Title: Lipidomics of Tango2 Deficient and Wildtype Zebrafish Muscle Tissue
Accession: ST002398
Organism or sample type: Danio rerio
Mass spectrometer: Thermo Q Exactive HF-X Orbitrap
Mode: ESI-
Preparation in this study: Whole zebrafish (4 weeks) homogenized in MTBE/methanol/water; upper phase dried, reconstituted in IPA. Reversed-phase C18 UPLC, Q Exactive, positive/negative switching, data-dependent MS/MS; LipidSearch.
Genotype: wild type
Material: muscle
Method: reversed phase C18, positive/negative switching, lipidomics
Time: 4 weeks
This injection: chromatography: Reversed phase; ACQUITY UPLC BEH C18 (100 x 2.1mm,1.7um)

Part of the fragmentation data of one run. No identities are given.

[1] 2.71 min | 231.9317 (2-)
56.2795:0.05 / 56.9047:0.05 / 84.9377:0.24 / 85.9455:0.08 / 86.9528:0.05 / 99.9249:0.91 / 100.9325:0.30 / 101.9398:0.04 / 113.9409:0.10 / 115.9197:0.66 / 116.9277:0.48 / 118.6992:0.04 / 127.8696:0.12 / 128.9276:0.05 / 129.9354:0.30 / 141.9360:0.04 / 142.9435:0.37 / 143.9516:0.39 / 144.9228:0.30 / 147.9464:0.14 / 157.9310:0.14 / 159.8587:0.07 / 175.9414:1.00 / 181.8967:0.06 / 186.9338:0.42 / 187.9413:0.58 / 218.6678:0.16 / 218.9242:0.12

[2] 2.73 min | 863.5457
62.0168:0.18 / 96.8919:0.16 / 213.0148:0.43 / 216.9781:1.00 / 360.6520:0.18 / 416.1700:0.20 / 785.6874:0.19

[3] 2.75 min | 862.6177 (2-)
60.7466:0.19 / 78.3496:0.10 / 96.5267:0.08 / 101.5812:0.09 / 117.6085:0.09 / 138.3518:0.09 / 143.0877:0.11 / 213.0131:0.17 / 215.9344:1.00 / 238.8469:0.10 / 269.0553:0.09 / 301.7053:0.20 / 330.1342:0.09 / 390.1975:0.11 / 431.8075:0.11 / 443.5495:0.09 / 465.9377:0.08 / 637.3965:0.09

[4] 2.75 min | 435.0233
54.0319:0.01 / 60.9240:0.01 / 60.9271:0.01 / 78.9577:0.01 / 79.9562:0.01 / 113.9527:0.01 / 124.0068:0.02 / 152.9948:0.02 / 191.0387:0.01 / 202.2462:0.01 / 259.0201:0.01 / 307.0009:0.01 / 327.0052:0.02 / 347.0108:0.02 / 374.9877:0.01 / 375.4221:0.01 / 395.0061:0.01 / 415.0116:0.02 / 435.0232:1.00

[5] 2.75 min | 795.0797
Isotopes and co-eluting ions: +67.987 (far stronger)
60.9217:0.74 / 65.0247:0.28 / 80.9416:0.32 / 134.0730:0.28 / 169.9770:0.36 / 171.8559:0.26 / 311.9834:0.31 / 475.2997:0.32 / 495.1506:0.29 / 702.2654:0.46 / 795.0747:1.00

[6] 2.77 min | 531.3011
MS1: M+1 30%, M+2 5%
56.9083:0.01 / 96.9593:0.08 / 133.9167:0.01 / 136.1709:0.01 / 305.2493:0.03 / 306.2522:0.07 / 452.7511:0.01 / 531.3007:1.00

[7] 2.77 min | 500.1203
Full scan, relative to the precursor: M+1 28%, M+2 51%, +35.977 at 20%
73.0736:0.02 / 87.0129:0.03 / 96.9589:0.03 / 105.9486:0.03 / 125.8723:0.62 / 126.8801:0.31 / 140.0104:0.03 / 141.8677:0.08 / 155.8837:0.06 / 157.8625:0.15 / 168.8913:0.08 / 198.0509:0.03 / 214.0496:0.03 / 259.2443:0.03 / 303.2332:0.35 / 405.3267:0.03 / 407.0763:0.03 / 427.0909:1.00 / 459.9930:0.04 / 479.9982:0.04 / 500.1130:0.05

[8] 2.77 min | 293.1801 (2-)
60.6310:0.01 / 92.9946:0.02 / 96.9592:0.52 / 193.1591:0.01 / 217.4708:0.02 / 217.4983:0.03 / 244.9835:0.01 / 252.9889:0.03 / 272.9964:0.03 / 293.1797:1.00

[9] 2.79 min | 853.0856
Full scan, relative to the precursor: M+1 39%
123.9080:0.08 / 137.0370:0.08 / 213.0148:0.15 / 215.2751:1.00 / 250.8918:0.09 / 681.9781:0.09 / 853.0883:0.75

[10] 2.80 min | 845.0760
60.7807:0.30 / 94.0243:0.10 / 104.7116:0.09 / 133.5679:0.10 / 215.6609:1.00 / 215.6862:0.28 / 429.1642:0.11 / 845.0687:0.34

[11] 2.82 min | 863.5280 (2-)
199.7315:0.25 / 219.0064:1.00 / 301.6982:0.31 / 394.3075:0.22 / 435.0184:0.74 / 580.0472:0.28 / 650.0571:0.29

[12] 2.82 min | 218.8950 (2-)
50.9127:0.16 / 58.9056:0.12 / 60.5741:0.21 / 60.8318:0.13 / 62.9933:0.13 / 63.4275:0.15 / 68.5125:0.14 / 102.9295:0.13 / 132.9901:0.25 / 141.7503:0.13 / 150.5983:0.13 / 170.9874:0.52 / 171.0049:0.20 / 174.9897:1.00 / 175.0378:0.27 / 178.9927:0.63 / 179.0113:0.20 / 190.9919:0.44 / 198.9820:0.52 / 199.0000:0.75

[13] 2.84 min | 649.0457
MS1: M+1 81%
60.9261:0.03 / 84.0542:0.01 / 213.0141:0.03 / 256.1304:0.01 / 267.1497:0.01 / 301.7087:0.03 / 347.0129:0.02 / 387.0244:0.02 / 434.0264:0.02 / 435.0226:0.20 / 580.0457:0.01 / 629.0420:0.03 / 649.0458:1.00

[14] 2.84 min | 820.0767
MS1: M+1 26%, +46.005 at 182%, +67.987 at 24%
60.9205:0.18 / 60.9235:0.34 / 215.0892:0.17 / 249.0050:0.18 / 253.8340:0.18 / 314.7798:0.19 / 703.2750:0.26 / 820.0701:1.00

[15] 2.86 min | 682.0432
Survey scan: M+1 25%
66.0387:0.03 / 120.0886:0.04 / 143.0108:0.19 / 213.0137:0.46 / 380.0007:0.04 / 453.0337:1.00 / 625.2739:0.05 / 649.0231:0.04 / 650.0542:0.09 / 682.0457:0.43

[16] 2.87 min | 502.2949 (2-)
60.8035:0.04 / 125.8723:0.04 / 127.8695:0.64 / 128.8774:0.32 / 143.8648:0.13 / 157.8800:0.06 / 159.8597:0.19 / 161.8754:0.04 / 170.8883:0.09 / 215.4913:0.19 / 277.2182:0.06 / 301.6585:0.02 / 305.2490:0.42 / 429.0882:1.00 / 430.0896:0.09

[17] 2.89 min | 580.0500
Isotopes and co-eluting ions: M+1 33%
78.9579:0.01 / 215.2090:0.10 / 215.2344:0.01 / 355.2645:0.04 / 367.0350:0.10 / 491.0491:0.02 / 493.9489:0.01 / 559.0399:0.01 / 560.0465:0.02 / 580.0502:1.00

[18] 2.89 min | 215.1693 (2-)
52.6308:0.07 / 60.5722:0.05 / 60.9225:0.06 / 60.9254:0.07 / 80.9160:0.05 / 96.9587:0.07 / 116.9949:0.08 / 125.8725:1.00 / 127.8694:0.07 / 128.9949:0.15 / 157.8624:0.27 / 159.0419:0.10 / 166.9926:0.29 / 182.8584:0.37 / 186.9987:0.08 / 194.9870:0.57 / 195.0068:0.14 / 197.1176:0.10 / 211.2619:0.05 / 215.1656:0.13 / 219.0640:0.05 / 219.0940:0.17 / 235.8874:0.06 / 237.8369:0.06

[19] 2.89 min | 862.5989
213.0145:0.49 / 219.0833:0.62 / 219.1092:1.00

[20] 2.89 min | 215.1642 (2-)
60.5708:0.07 / 67.4669:0.05 / 96.9591:0.07 / 122.9818:0.06 / 125.8725:1.00 / 126.8801:0.07 / 128.9950:0.11 / 153.1275:0.09 / 157.8624:0.27 / 159.0419:0.09 / 166.5933:0.05 / 166.9925:0.30 / 167.0073:0.05 / 171.1023:0.10 / 175.0008:0.07 / 182.8600:0.30 / 194.9871:0.51 / 195.0063:0.15 / 197.1176:0.13 / 215.1650:0.11 / 219.0887:0.30 / 221.4285:0.06

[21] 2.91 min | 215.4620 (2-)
59.0130:0.05 / 60.5729:0.10 / 66.5460:0.05 / 116.9957:0.09 / 125.8725:1.00 / 126.8804:0.09 / 128.9951:0.15 / 153.1288:0.10 / 157.8625:0.31 / 166.9920:0.30 / 171.1180:0.05 / 182.8586:0.26 / 194.9877:0.43 / 195.0052:0.08 / 219.0820:0.11 / 219.1067:0.10

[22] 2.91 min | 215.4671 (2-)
51.4095:0.04 / 56.2173:0.04 / 60.7831:0.07 / 60.7864:0.11 / 62.2085:0.04 / 107.5978:0.05 / 114.7157:0.04 / 125.8725:1.00 / 128.9956:0.10 / 153.1272:0.10 / 157.8624:0.25 / 159.0419:0.06 / 164.9959:0.05 / 166.9923:0.24 / 167.0107:0.04 / 170.8705:0.05 / 171.1020:0.07 / 182.8590:0.17 / 194.9874:0.40 / 195.0067:0.09 / 197.1173:0.08 / 225.0517:0.04

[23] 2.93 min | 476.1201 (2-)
78.9579:0.05 / 125.8724:0.54 / 126.8803:0.26 / 140.0112:0.03 / 141.8675:0.08 / 155.8833:0.07 / 157.8627:0.14 / 159.8781:0.04 / 168.8911:0.09 / 196.0373:0.07 / 206.1633:0.03 / 219.0052:0.04 / 279.2334:0.71 / 403.0906:1.00 / 476.1236:0.03

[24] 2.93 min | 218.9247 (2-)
60.7643:0.15 / 60.7673:0.13 / 81.5205:0.09 / 95.2478:0.11 / 104.5615:0.12 / 109.1871:0.10 / 116.9826:0.10 / 132.9901:0.21 / 154.3869:0.10 / 170.9876:0.22 / 174.9897:0.67 / 175.0369:0.26 / 178.9926:0.46 / 190.9920:0.30 / 198.9820:0.28 / 199.0001:0.56 / 201.8372:0.11 / 215.7667:1.00 / 215.7930:0.27

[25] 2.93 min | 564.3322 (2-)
50.1577:0.07 / 60.7249:0.06 / 60.8626:0.20 / 70.0518:0.07 / 135.4368:0.08 / 215.1964:0.15 / 215.2217:0.89 / 279.2335:1.00 / 504.3082:0.10 / 589.0651:0.07

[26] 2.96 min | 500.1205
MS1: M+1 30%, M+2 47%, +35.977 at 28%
125.8724:0.58 / 126.8801:0.25 / 141.8673:0.11 / 155.8833:0.06 / 157.8627:0.15 / 159.8774:0.03 / 168.8913:0.08 / 303.2328:0.02 / 427.0909:1.00 / 480.0043:0.03

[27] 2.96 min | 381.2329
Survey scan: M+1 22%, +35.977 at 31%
79.9563:0.01 / 96.9592:0.32 / 122.9747:0.03 / 154.0528:0.02 / 208.0762:0.03 / 224.0792:0.01 / 240.0656:0.03 / 320.9955:0.02 / 340.9854:0.05 / 342.1564:0.01 / 360.9999:0.03 / 381.2327:1.00

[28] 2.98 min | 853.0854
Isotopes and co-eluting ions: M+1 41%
64.8984:0.08 / 211.9360:0.10 / 213.0146:0.22 / 216.8609:0.73 / 304.1056:0.10 / 314.2563:0.10 / 350.6984:0.10 / 356.1924:0.09 / 364.0866:0.10 / 853.0906:1.00

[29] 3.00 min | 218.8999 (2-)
58.2778:0.14 / 60.5749:0.23 / 71.1650:0.15 / 74.4201:0.12 / 75.2102:0.15 / 88.0313:0.13 / 92.5539:0.13 / 108.5262:0.13 / 117.2488:0.13 / 131.2399:0.13 / 132.9905:0.23 / 153.6396:0.16 / 154.9922:0.17 / 170.9874:0.48 / 174.9897:1.00 / 175.0375:0.33 / 178.9927:0.55 / 179.0096:0.18 / 184.3251:0.15 / 190.9921:0.50 / 198.9819:0.57 / 198.9998:0.78

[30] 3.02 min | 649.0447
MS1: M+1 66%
154.0617:0.04 / 213.0150:0.02 / 219.0960:0.06 / 347.0156:0.02 / 367.0171:0.02 / 387.0264:0.02 / 435.0230:0.19 / 436.0312:0.01 / 629.0340:0.04 / 649.0461:1.00

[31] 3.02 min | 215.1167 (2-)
59.0127:0.10 / 60.5735:0.17 / 63.4734:0.10 / 64.2991:0.09 / 69.9113:0.11 / 73.7051:0.11 / 83.4271:0.10 / 96.9587:0.12 / 116.9949:0.24 / 125.0964:0.11 / 125.8725:0.91 / 128.9948:0.40 / 153.1280:0.30 / 157.8627:0.20 / 159.0422:0.18 / 160.6921:0.11 / 166.9924:0.67 / 167.0071:0.12 / 167.4927:0.11 / 171.1013:0.23 / 175.0012:0.17 / 182.8579:0.60 / 194.9871:1.00 / 195.0061:0.25 / 195.0243:0.12 / 219.1120:0.35

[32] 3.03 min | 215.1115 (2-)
60.9264:0.30 / 67.6999:0.10 / 87.2806:0.11 / 96.9594:0.10 / 116.9948:0.14 / 125.8723:0.90 / 128.9950:0.27 / 132.2151:0.10 / 137.2883:0.08 / 147.0046:0.10 / 153.1279:0.31 / 157.8625:0.24 / 159.0420:0.21 / 164.9958:0.11 / 166.9922:0.78 / 171.1020:0.12 / 175.0006:0.11 / 182.8594:0.49 / 194.9876:1.00 / 195.0062:0.22 / 197.1186:0.24

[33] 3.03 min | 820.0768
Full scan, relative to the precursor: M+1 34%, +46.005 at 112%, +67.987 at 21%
60.9216:0.37 / 387.9703:0.16 / 671.0200:0.14 / 702.2357:0.30 / 727.2390:0.16 / 820.0811:1.00

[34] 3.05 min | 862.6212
60.9238:0.48 / 60.9268:0.63 / 105.0263:0.35 / 134.9558:0.35 / 213.0147:1.00 / 545.3662:0.40 / 650.7595:0.40

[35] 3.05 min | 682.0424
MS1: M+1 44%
58.0783:0.04 / 79.1022:0.04 / 92.9949:0.05 / 143.0107:0.24 / 213.0146:0.35 / 219.0602:0.15 / 229.0087:0.07 / 241.8244:0.04 / 453.0332:1.00 / 650.0524:0.11 / 682.0415:0.52

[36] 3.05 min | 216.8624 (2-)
50.7304:0.09 / 60.5730:0.14 / 62.5536:0.09 / 67.1071:0.09 / 68.4428:0.09 / 68.9946:0.13 / 71.9128:0.08 / 74.1630:0.08 / 127.8697:0.18 / 145.0265:0.49 / 166.9926:0.14 / 172.9927:1.00 / 176.9960:0.22 / 196.9848:0.19 / 197.0035:0.34 / 211.2772:0.10 / 219.0404:0.38

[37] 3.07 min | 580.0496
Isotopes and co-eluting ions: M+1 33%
78.9583:0.01 / 92.9919:0.01 / 109.1016:0.01 / 215.1999:0.05 / 215.2265:0.05 / 224.0689:0.01 / 261.9453:0.01 / 347.0268:0.01 / 355.2667:0.01 / 367.0352:0.08 / 491.0453:0.01 / 540.0366:0.01 / 559.0333:0.02 / 560.0394:0.01 / 580.0499:1.00

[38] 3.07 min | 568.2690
78.9580:0.18 / 150.0413:0.08 / 152.9951:1.00 / 154.9303:0.03 / 166.0904:0.03 / 171.0070:0.04 / 215.2188:0.44 / 281.2493:0.05 / 282.2550:0.04 / 283.2546:0.04 / 385.9398:0.04

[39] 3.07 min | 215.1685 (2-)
60.8096:0.18 / 78.9182:0.14 / 96.9584:0.15 / 116.9951:0.12 / 125.8726:0.94 / 128.9951:0.25 / 153.1281:0.23 / 157.8628:0.21 / 159.0418:0.17 / 166.9923:0.61 / 167.0095:0.10 / 170.9441:0.12 / 171.1019:0.13 / 175.0021:0.12 / 182.8591:0.52 / 194.9871:1.00 / 195.0066:0.28 / 197.1194:0.30 / 215.1654:0.24 / 216.7720:0.12

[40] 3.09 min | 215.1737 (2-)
60.0775:0.09 / 60.6238:0.23 / 70.5097:0.10 / 77.2516:0.10 / 78.9183:0.12 / 80.5491:0.10 / 106.6028:0.11 / 109.6077:0.09 / 113.0611:0.09 / 116.9952:0.12 / 120.5463:0.10 / 125.0961:0.11 / 125.8725:0.83 / 128.9955:0.26 / 150.9357:0.11 / 153.1280:0.22 / 157.8622:0.22 / 159.0430:0.21 / 166.9927:0.45 / 170.9443:0.12 / 171.1030:0.18 / 182.8609:0.53 / 194.9877:1.00 / 195.0075:0.36 / 197.1184:0.17 / 217.6894:0.68 / 223.0104:0.11

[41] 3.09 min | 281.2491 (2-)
57.6912:0.01 / 60.9292:0.02 / 84.5005:0.01 / 86.0449:0.01 / 103.7099:0.01 / 110.9755:0.01 / 112.3112:0.01 / 113.2840:0.01 / 114.8874:0.01 / 150.0416:0.01 / 194.9868:0.01 / 212.5379:0.01 / 215.0073:0.03 / 215.0335:0.06 / 216.9898:0.01 / 232.9829:0.01 / 240.9889:0.05 / 252.9903:0.01 / 260.9972:0.04 / 281.2490:1.00

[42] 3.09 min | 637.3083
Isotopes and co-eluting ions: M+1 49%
60.9248:0.05 / 60.9279:0.08 / 78.9581:1.00 / 149.9638:0.04 / 285.1266:0.12 / 295.8152:0.04 / 301.7081:0.10 / 369.1851:0.08 / 431.1419:0.13 / 637.3080:0.80

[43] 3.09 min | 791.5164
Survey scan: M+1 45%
60.9214:0.22 / 60.9246:0.16 / 125.0382:0.10 / 277.2177:1.00 / 293.8372:0.10 / 434.3733:0.13 / 535.0418:0.10 / 570.4316:0.12 / 702.6016:0.17 / 702.7290:0.13 / 791.5174:0.53

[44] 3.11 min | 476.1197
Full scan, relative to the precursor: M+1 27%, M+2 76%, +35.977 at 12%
125.8725:0.49 / 126.8803:0.27 / 141.8674:0.10 / 155.8837:0.07 / 157.8627:0.14 / 159.8789:0.02 / 168.8912:0.08 / 206.1633:0.04 / 207.1676:0.02 / 215.7583:0.02 / 215.7831:0.11 / 279.2331:0.11 / 301.7046:0.02 / 403.0906:1.00 / 476.1200:0.04

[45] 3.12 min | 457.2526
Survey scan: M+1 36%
60.9286:0.01 / 67.0914:0.01 / 67.8897:0.01 / 140.9546:0.01 / 152.9948:0.02 / 189.1285:0.08 / 205.1599:0.02 / 215.7523:0.06 / 215.7892:0.03 / 238.9344:0.01 / 396.9940:0.01 / 417.0109:0.01 / 441.2206:0.02 / 457.2520:1.00

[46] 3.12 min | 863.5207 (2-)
163.7732:0.22 / 219.0058:1.00 / 261.0296:0.27 / 263.6363:0.24 / 301.7041:0.25 / 435.0193:0.84 / 580.0459:0.27 / 650.0485:0.45 / 1419.4701:0.30

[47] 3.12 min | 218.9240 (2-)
53.8269:0.15 / 60.5739:0.15 / 60.5768:0.16 / 64.1327:0.15 / 65.3846:0.14 / 72.9336:0.13 / 83.3832:0.13 / 83.3920:0.16 / 119.8814:0.14 / 129.8658:0.15 / 130.8464:0.14 / 132.9894:0.20 / 154.9921:0.23 / 155.0308:0.18 / 170.9874:0.30 / 174.9896:1.00 / 175.0369:0.29 / 178.9930:0.83 / 179.0101:0.20 / 190.9921:0.37 / 198.9819:0.57 / 199.0002:0.83 / 199.0179:0.21

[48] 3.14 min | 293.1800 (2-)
60.8736:0.02 / 63.0885:0.01 / 96.9592:0.49 / 215.1760:0.04 / 215.2023:0.09 / 233.0047:0.01 / 244.9825:0.01 / 252.9903:0.04 / 272.9971:0.04 / 293.1798:1.00 / 301.7044:0.02

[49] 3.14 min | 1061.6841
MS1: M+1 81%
97.9406:0.19 / 119.1618:0.15 / 255.2327:0.87 / 281.2482:1.00 / 307.2316:0.17 / 480.3159:0.25 / 506.3277:0.17 / 671.8561:0.17 / 687.0683:0.19 / 776.3364:0.16

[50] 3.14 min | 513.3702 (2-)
60.8119:0.02 / 60.8149:0.05 / 75.6263:0.02 / 78.9583:0.02 / 80.1227:0.02 / 96.9591:0.06 / 163.1348:0.03 / 213.1344:0.02 / 215.4275:0.22 / 215.4540:0.06 / 288.2930:1.00 / 301.6541:0.03 / 349.0895:0.02 / 405.0854:0.04

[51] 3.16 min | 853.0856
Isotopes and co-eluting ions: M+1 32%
94.8652:0.11 / 213.0144:0.24 / 216.8621:0.86 / 224.9207:0.10 / 388.8316:0.10 / 853.0851:1.00
